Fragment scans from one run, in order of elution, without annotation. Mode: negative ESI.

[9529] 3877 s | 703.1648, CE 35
[
451.264/3
513.165/1
615.329/3
617.272/3
659.102/100
685.341/2
]

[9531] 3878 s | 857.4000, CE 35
[
433.347/49
546.321/95
548.601/88
588.067/33
683.382/89
701.911/36
756.387/84
784.308/39
795.557/47
799.435/33
812.072/74
814.239/100
839.297/54
840.687/40
]

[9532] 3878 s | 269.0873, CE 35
[
148.948/6
150.922/4
163.137/1
183.029/3
197.066/5
201.016/5
207.236/6
223.055/100
225.091/44
226.030/2
238.927/2
241.195/2
251.211/28
253.205/2
]

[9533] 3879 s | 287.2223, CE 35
[
113.139/2
141.097/3
157.070/2
221.246/3
227.228/2
239.279/5
241.205/18
242.207/2
243.176/3
251.312/6
265.144/3
267.195/13
269.229/100
270.286/2
]

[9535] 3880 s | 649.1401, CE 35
[
235.219/2
397.134/1
415.123/2
429.136/2
481.131/2
487.194/1
504.526/1
564.583/2
572.457/1
587.219/1
605.196/100
616.571/2
617.274/2
630.864/6
]

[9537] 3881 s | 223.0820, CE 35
[
163.091/100
177.050/2
179.092/6
180.991/3
205.050/4
]

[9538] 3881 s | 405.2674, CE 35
[
179.139/2
189.021/4
291.224/2
309.167/2
317.346/2
321.042/3
341.379/17
345.412/2
351.285/3
358.712/15
359.364/100
361.233/4
387.201/10
390.149/2
]

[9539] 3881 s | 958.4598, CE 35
[
306.150/100
398.401/8
524.616/14
525.676/16
731.864/9
733.505/9
874.684/8
896.537/14
899.578/12
911.828/9
914.330/8
931.418/8
932.603/10
940.258/30
]

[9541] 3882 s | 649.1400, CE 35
[
279.143/1
304.376/2
306.342/2
554.254/1
563.424/2
565.247/2
587.221/1
589.601/2
602.909/5
604.533/6
605.356/100
616.411/2
621.370/2
631.099/6
]

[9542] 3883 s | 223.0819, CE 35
[
151.047/2
161.070/1
163.072/100
177.106/2
180.975/2
195.034/1
205.099/3
]

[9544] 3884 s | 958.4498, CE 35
[
272.175/8
306.167/100
517.446/9
525.848/6
587.536/19
653.132/13
656.432/13
700.513/8
733.677/9
810.071/8
896.552/14
914.374/39
926.747/9
940.634/44
]

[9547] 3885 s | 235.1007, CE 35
[
93.868/11
161.156/45
163.829/14
176.005/35
189.014/12
191.141/36
203.207/7
217.075/100
]

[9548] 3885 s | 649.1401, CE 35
[
229.805/4
437.995/13
514.548/9
521.715/5
562.561/5
585.926/11
605.028/13
606.299/100
613.471/5
614.639/3
618.149/4
631.362/14
632.313/5
645.955/4
]

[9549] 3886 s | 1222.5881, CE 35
[
657.140/7
828.475/14
913.493/7
1093.462/25
1118.493/20
1135.820/6
1160.575/96
1168.482/20
1176.157/47
1178.914/5
1186.649/62
1204.106/42
1204.754/100
]

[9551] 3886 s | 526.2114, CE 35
[
168.007/11
169.993/5
184.950/8
196.040/100
213.927/18
311.276/6
334.346/10
463.528/4
464.468/5
471.308/4
482.379/7
489.899/17
508.166/85
509.321/9
]

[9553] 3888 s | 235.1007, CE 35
[
79.929/7
179.076/4
189.094/6
191.081/25
193.017/7
196.905/6
199.048/4
217.106/100
220.077/6
]

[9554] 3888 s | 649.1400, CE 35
[
288.298/3
318.389/6
361.231/7
415.317/3
416.437/2
470.542/3
498.153/4
546.648/5
561.248/2
603.676/15
604.610/6
606.321/100
631.348/12
632.565/3
]

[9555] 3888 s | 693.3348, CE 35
[
245.266/3
397.153/6
399.348/3
461.209/4
496.359/4
589.375/2
613.385/4
633.098/4
637.775/4
647.213/100
649.311/15
658.930/4
661.255/3
675.289/7
]

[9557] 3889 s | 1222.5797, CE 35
[
374.128/8
546.183/14
674.269/6
815.669/10
897.703/10
949.138/11
995.763/17
999.143/21
1067.752/8
1142.784/16
1160.540/100
1178.577/12
1194.663/20
1204.478/76
]

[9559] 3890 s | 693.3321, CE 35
[
269.146/1
359.272/2
397.062/3
498.487/1
504.372/2
505.536/2
523.312/2
536.269/1
592.602/3
633.204/3
647.314/100
649.298/16
675.210/3
676.103/3
]

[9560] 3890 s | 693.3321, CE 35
[
254.165/3
341.258/3
397.342/3
518.697/5
564.630/5
605.608/4
630.229/5
631.351/5
648.292/100
650.179/6
662.620/8
671.904/6
674.029/5
676.863/7
]

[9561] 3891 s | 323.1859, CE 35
[
171.150/9
185.174/1
208.995/10
223.127/1
227.137/3
265.148/6
279.184/3
287.196/5
305.209/100
306.255/1
308.171/1
]

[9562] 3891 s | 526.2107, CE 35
[
167.897/7
170.187/6
196.033/100
214.219/13
284.220/4
311.278/9
320.256/2
439.089/5
444.691/2
445.404/8
464.064/7
479.892/4
482.069/6
508.224/78
]

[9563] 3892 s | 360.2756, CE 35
[
171.075/5
215.058/3
228.950/7
233.118/5
239.103/2
298.302/7
314.183/18
316.120/16
317.110/9
317.839/5
324.707/6
341.132/8
342.215/100
343.162/9
]

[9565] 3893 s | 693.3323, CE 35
[
397.140/6
398.171/12
421.387/4
423.136/3
474.313/2
564.443/3
590.357/3
599.148/2
626.464/3
647.471/26
648.332/100
663.184/3
675.415/3
676.320/8
]

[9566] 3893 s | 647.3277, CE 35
[
235.090/4
249.223/2
253.194/3
287.125/3
305.078/9
397.210/100
415.249/50
590.396/2
601.073/4
603.355/5
605.396/2
620.610/4
627.058/1
629.220/8
]

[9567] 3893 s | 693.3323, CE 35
[
397.297/7
399.374/8
417.275/7
597.114/6
605.340/7
631.046/6
632.355/5
635.425/13
639.467/9
649.251/100
651.539/10
663.628/9
677.317/20
685.719/4
]

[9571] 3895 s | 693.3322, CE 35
[
385.125/5
399.229/12
427.239/6
499.844/6
540.977/12
557.036/8
614.421/12
631.176/17
647.542/11
649.124/100
651.182/14
660.466/5
663.180/5
677.396/15
]

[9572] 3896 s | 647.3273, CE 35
[
235.101/5
253.189/3
287.237/6
305.171/2
323.142/2
397.241/100
415.221/50
584.257/1
603.216/2
611.061/2
629.356/6
]

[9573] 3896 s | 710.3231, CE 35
[
277.105/21
285.287/22
429.159/84
433.479/26
434.426/52
536.673/19
546.398/46
574.112/19
620.582/19
666.351/100
674.398/26
678.233/33
691.591/57
692.570/20
]

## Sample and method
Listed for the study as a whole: Petroselinum crispum, blank sample
Mass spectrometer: LTQ-FT (Thermo Fisher Scientific)
Run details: cultivar: Paramount; treatment: cultivation shelf grown; organism: Petroselinum crispum; tissue: shoot
Project: LC-MS analysis of parsley
Repository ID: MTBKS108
